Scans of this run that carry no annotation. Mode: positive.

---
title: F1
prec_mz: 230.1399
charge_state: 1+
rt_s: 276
mz_array: [66.0379, 66.0655, 72.9262, 88.9255, 124.0870, 131.0670, 132.0557, 148.0862, 148.1271, 169.8178, 169.8721, 172.0809, 196.9419, 212.0921, 230.1402]
intensity_array: [292, 145, 111, 148, 675, 523, 193, 527, 225, 999, 222, 244, 132, 155, 233]

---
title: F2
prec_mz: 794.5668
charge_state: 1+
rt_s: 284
mz_array: [57.9591, 60.0381, 60.0813, 151.0849, 184.0747, 189.1464, 277.2227, 335.2871, 438.9376, 520.3538, 542.4680, 567.6358, 666.4595, 667.4761, 725.5776, 726.5551, 726.6178, 735.4675]
intensity_array: [73, 30, 91, 41, 999, 90, 30, 40, 31, 30, 80, 46, 33, 42, 62, 145, 41, 43]

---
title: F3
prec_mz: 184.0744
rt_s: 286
mz_array: [41.0306, 45.0318, 56.0499, 56.0704, 60.0788, 62.9660, 71.0737, 80.9724, 82.0744, 86.0891, 98.9819, 104.0521, 106.0581, 106.1437, 124.9968, 161.0365]
intensity_array: [263, 145, 939, 209, 573, 159, 999, 638, 114, 459, 666, 200, 492, 109, 271, 128]

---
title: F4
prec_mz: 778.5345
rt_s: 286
mz_array: [86.0952, 146.9833, 184.0273, 184.0726, 184.1057, 320.2098, 351.2386, 380.9729, 544.4876, 589.7171, 595.4742, 666.4851, 668.5181, 668.5848, 719.4702, 725.5189, 726.5647, 726.6936]
intensity_array: [390, 383, 139, 377, 149, 117, 123, 137, 195, 131, 605, 334, 209, 149, 530, 233, 999, 137]

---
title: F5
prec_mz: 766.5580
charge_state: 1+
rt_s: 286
mz_array: [84.1068, 104.0983, 120.9519, 184.0746, 184.1131, 334.9612, 500.5819, 505.5888, 517.8005, 583.4725, 628.8546, 652.2232, 653.6863, 707.4589, 710.4406, 717.5867, 739.5553, 766.5654]
intensity_array: [184, 124, 151, 897, 170, 123, 167, 285, 129, 260, 142, 276, 133, 305, 193, 124, 142, 999]

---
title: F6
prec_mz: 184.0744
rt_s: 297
mz_array: [45.0345, 56.0479, 56.0867, 58.0637, 60.0780, 78.0278, 78.0502, 80.9725, 86.0955, 98.9832, 99.0768, 104.1072, 120.0003, 124.9968, 179.8148, 181.9939, 182.0856]
intensity_array: [69, 300, 78, 179, 146, 201, 119, 360, 353, 999, 71, 93, 70, 187, 99, 76, 74]

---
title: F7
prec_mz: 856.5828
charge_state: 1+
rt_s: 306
mz_array: [69.9305, 86.0898, 137.0986, 146.9769, 390.7892, 433.7888, 482.0930, 501.3850, 671.0973, 673.4898, 742.5101, 756.5215, 793.2028, 797.5035, 797.5885, 798.5857, 801.3069, 856.5835]
intensity_array: [48, 107, 46, 153, 61, 55, 47, 75, 126, 364, 50, 56, 47, 160, 55, 48, 46, 999]

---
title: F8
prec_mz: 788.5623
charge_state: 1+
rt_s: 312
mz_array: [84.8873, 86.0907, 142.1279, 146.9757, 184.0884, 185.0743, 207.9410, 336.8473, 468.7666, 468.8030, 605.4850, 647.5073, 669.5214, 692.8992, 729.4758, 729.5488, 759.3364, 788.5645]
intensity_array: [99, 196, 194, 450, 234, 144, 134, 403, 107, 114, 298, 150, 100, 111, 999, 326, 119, 544]

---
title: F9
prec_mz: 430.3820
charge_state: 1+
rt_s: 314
mz_array: [57.0715, 76.0578, 84.0914, 97.0997, 121.0599, 122.0729, 136.0854, 136.1642, 164.0780, 164.1051, 165.0905, 165.1309, 165.1673, 166.0881, 205.1251, 219.1378, 286.8973, 342.3893]
intensity_array: [45, 31, 103, 39, 47, 52, 76, 30, 127, 110, 999, 116, 60, 55, 43, 90, 31, 41]

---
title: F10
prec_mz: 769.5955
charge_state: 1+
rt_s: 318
mz_array: [60.0825, 124.9965, 184.0732, 184.1963, 185.0780, 769.5967]
intensity_array: [25, 52, 999, 25, 155, 108]

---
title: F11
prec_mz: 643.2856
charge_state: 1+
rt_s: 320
mz_array: [61.9534, 64.8994, 78.0098, 184.2309, 214.1904, 282.3402, 299.2295, 345.1617, 401.6744, 426.3200, 463.7425, 472.2044, 472.4915, 485.3553, 524.6349, 527.4278, 636.7012, 643.2851]
intensity_array: [46, 48, 45, 40, 42, 41, 39, 42, 45, 49, 42, 39, 42, 42, 39, 42, 46, 999]

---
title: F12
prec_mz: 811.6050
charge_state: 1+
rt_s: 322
mz_array: [60.0817, 86.0962, 184.0724, 184.2002, 185.0761, 186.0860, 811.5997]
intensity_array: [20, 24, 999, 27, 123, 21, 167]

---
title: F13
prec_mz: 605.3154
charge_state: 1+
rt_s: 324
mz_array: [57.0700, 111.1345, 121.0997, 159.0792, 175.1219, 215.1435, 215.1957, 223.0527, 241.0648, 243.1715, 279.1125, 297.1252, 331.0827, 335.1749, 337.2620, 343.0811, 361.0912, 417.1575]
intensity_array: [250, 96, 116, 227, 101, 348, 95, 109, 199, 147, 999, 141, 109, 584, 107, 254, 432, 180]

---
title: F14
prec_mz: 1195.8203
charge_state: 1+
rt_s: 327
mz_array: [219.1721, 563.2278, 619.2886, 675.3513, 729.2886, 730.2898, 731.4152, 732.4125, 785.3521, 786.3555, 787.4753, 841.4173, 842.4144, 843.5391, 897.4643, 898.4763, 899.6002, 1195.8190]
intensity_array: [100, 353, 180, 310, 376, 120, 458, 129, 360, 166, 101, 231, 141, 72, 235, 127, 113, 999]

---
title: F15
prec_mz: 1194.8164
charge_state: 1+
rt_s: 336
mz_array: [322.7556, 450.6877, 563.2479, 619.2954, 675.3529, 675.4279, 729.2915, 731.4152, 732.4200, 785.3658, 840.9054, 841.4112, 897.5009, 899.6381, 953.5076, 1001.6353, 1171.2760, 1194.8158]
intensity_array: [134, 71, 80, 89, 337, 94, 389, 262, 72, 266, 104, 341, 203, 125, 110, 83, 78, 999]

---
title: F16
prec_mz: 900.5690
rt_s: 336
mz_array: [48.9559, 332.9690, 344.2606, 366.4498, 526.3251, 597.4407, 649.4988, 650.5284, 682.4237, 712.4460, 728.2585, 759.7009, 773.5081, 773.6277, 832.5856, 832.7338, 832.8785, 833.5672]
intensity_array: [72, 61, 89, 148, 116, 72, 70, 102, 113, 163, 150, 62, 215, 76, 999, 127, 58, 69]

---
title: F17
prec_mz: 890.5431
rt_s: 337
mz_array: [229.2364, 244.8481, 289.3535, 440.7078, 515.9086, 569.6151, 619.5410, 649.5085, 699.2410, 749.4641, 754.8791, 765.1243, 773.4935, 774.4774, 832.5801, 832.7295, 833.5784, 890.5408]
intensity_array: [189, 94, 100, 98, 88, 119, 98, 279, 94, 87, 167, 110, 251, 212, 999, 139, 123, 571]

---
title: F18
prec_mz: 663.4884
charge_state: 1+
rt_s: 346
mz_array: [45.9380, 170.1646, 327.2299, 327.2794, 342.9245, 383.2433, 412.9301, 439.2014, 495.2548, 536.7950, 551.3281, 551.3921, 551.5270, 575.5308, 607.3846, 626.6387, 651.1157, 663.4866]
intensity_array: [93, 45, 249, 43, 48, 48, 43, 117, 329, 61, 217, 76, 44, 39, 80, 45, 50, 999]

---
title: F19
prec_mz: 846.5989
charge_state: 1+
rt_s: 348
mz_array: [133.9363, 173.8276, 184.0718, 311.1173, 324.1350, 550.4901, 584.7867, 641.5189, 645.4415, 663.5126, 663.5646, 663.7038, 664.5181, 668.3922, 787.5089, 793.9673, 834.2592, 846.5961]
intensity_array: [98, 123, 207, 83, 92, 116, 89, 183, 100, 196, 96, 82, 112, 93, 486, 169, 80, 999]

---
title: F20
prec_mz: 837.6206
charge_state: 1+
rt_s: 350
mz_array: [86.0929, 184.0725, 184.1968, 185.0746, 837.6154]
intensity_array: [38, 999, 24, 55, 180]

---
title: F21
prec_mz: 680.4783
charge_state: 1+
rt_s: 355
mz_array: [260.2042, 439.2121, 495.2641, 551.3275, 551.4156, 607.3926, 607.6043, 608.3876, 663.4510]
intensity_array: [43, 61, 352, 623, 103, 999, 32, 83, 854]

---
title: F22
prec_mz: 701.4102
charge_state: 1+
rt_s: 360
mz_array: [184.0731, 289.2365, 306.8864, 327.1543, 332.1818, 479.7605, 491.8635, 510.5280, 520.7679, 547.6711, 553.6939, 608.0890, 610.0276, 614.1445, 623.6943, 663.9144, 667.3376, 701.4066]
intensity_array: [199, 37, 37, 51, 49, 43, 48, 44, 61, 77, 45, 43, 39, 50, 37, 37, 40, 999]

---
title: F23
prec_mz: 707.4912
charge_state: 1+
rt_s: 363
mz_array: [45.0458, 85.0780, 103.0399, 107.9302, 137.1528, 178.7906, 467.9947, 495.2582, 500.0762, 519.0579, 551.3574, 558.3548, 584.6061, 593.9165, 607.3807, 663.4430, 700.2296, 707.4955]
intensity_array: [999, 32, 26, 28, 28, 26, 28, 30, 30, 26, 48, 27, 60, 31, 75, 136, 26, 126]

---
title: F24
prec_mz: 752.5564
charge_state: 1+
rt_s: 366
mz_array: [43.0556, 67.0515, 83.0880, 118.1385, 145.0879, 200.1205, 287.1303, 287.2193, 287.2543, 294.3125, 295.3498, 307.2983, 307.3297, 361.2646, 392.2816, 402.0915, 527.3975, 695.5563]
intensity_array: [858, 231, 560, 616, 179, 245, 348, 227, 241, 288, 194, 329, 289, 999, 225, 195, 333, 319]

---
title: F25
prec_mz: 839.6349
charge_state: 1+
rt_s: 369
mz_array: [104.1065, 104.1388, 184.0744, 185.0642, 201.1092, 248.0948, 283.7242, 363.9469, 373.2432, 499.5754, 553.0048, 588.9076, 640.1382, 686.2827, 746.5968, 810.5856, 827.4687, 839.6234]
intensity_array: [161, 25, 999, 30, 39, 60, 51, 24, 28, 26, 25, 26, 26, 33, 29, 24, 52, 467]

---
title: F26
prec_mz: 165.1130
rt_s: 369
mz_array: [42.0371, 42.0589, 66.0195, 68.9923, 69.9108, 102.9699, 111.0919, 144.8251]
intensity_array: [999, 228, 120, 186, 158, 129, 163, 140]

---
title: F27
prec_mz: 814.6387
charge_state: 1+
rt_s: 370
mz_array: [151.1012, 182.7919, 184.0729, 184.1524, 184.1997, 185.0784, 416.9553, 584.7725, 795.6531, 814.6345]
intensity_array: [75, 38, 999, 61, 25, 74, 27, 48, 21, 185]

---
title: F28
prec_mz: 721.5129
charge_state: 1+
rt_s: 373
mz_array: [59.0607, 60.0822, 92.0998, 137.1019, 140.0665, 185.0701, 204.8423, 333.2711, 370.9718, 445.9072, 466.8089, 492.2720, 499.9706, 506.7959, 553.0962, 584.8284, 663.4272, 668.3561]
intensity_array: [999, 49, 30, 109, 58, 101, 35, 31, 29, 27, 32, 28, 36, 56, 29, 40, 38, 52]

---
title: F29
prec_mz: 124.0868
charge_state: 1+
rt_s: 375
mz_array: [42.0387, 42.0668, 61.9040, 75.8747, 80.0480, 113.8959]
intensity_array: [999, 244, 176, 109, 209, 122]

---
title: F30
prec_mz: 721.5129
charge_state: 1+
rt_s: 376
mz_array: [57.0681, 58.0748, 59.0596, 59.0829, 67.0552, 71.0860, 83.0863, 97.1049, 191.2201, 253.2466, 254.2627, 327.2885, 346.8840, 461.1734, 468.3084, 579.5279, 579.6483, 580.5394]
intensity_array: [60, 59, 569, 117, 96, 65, 41, 78, 42, 64, 185, 61, 79, 46, 66, 605, 60, 999]

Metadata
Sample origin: Rattus norvegicus
Study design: Rats were fed diets differing in starch type (control amylopectin starch, high-amylose resistant starch, whole grain waxy flour, whole grain high-amylose flour). Plasma metabolites, especially indoles and bile salts that gut microbiota may modify, were profiled by mass spectrometry.
Sample: treatment: whole grain waxy flour control; group: pooled sample per diet group; method: lipidomics CSH MS/MS positive; material: plasma
Study: Metabolomics Workbench ST000343 - GNPS - Modification of metabolites by gut microbiota in response to diet
MassIVE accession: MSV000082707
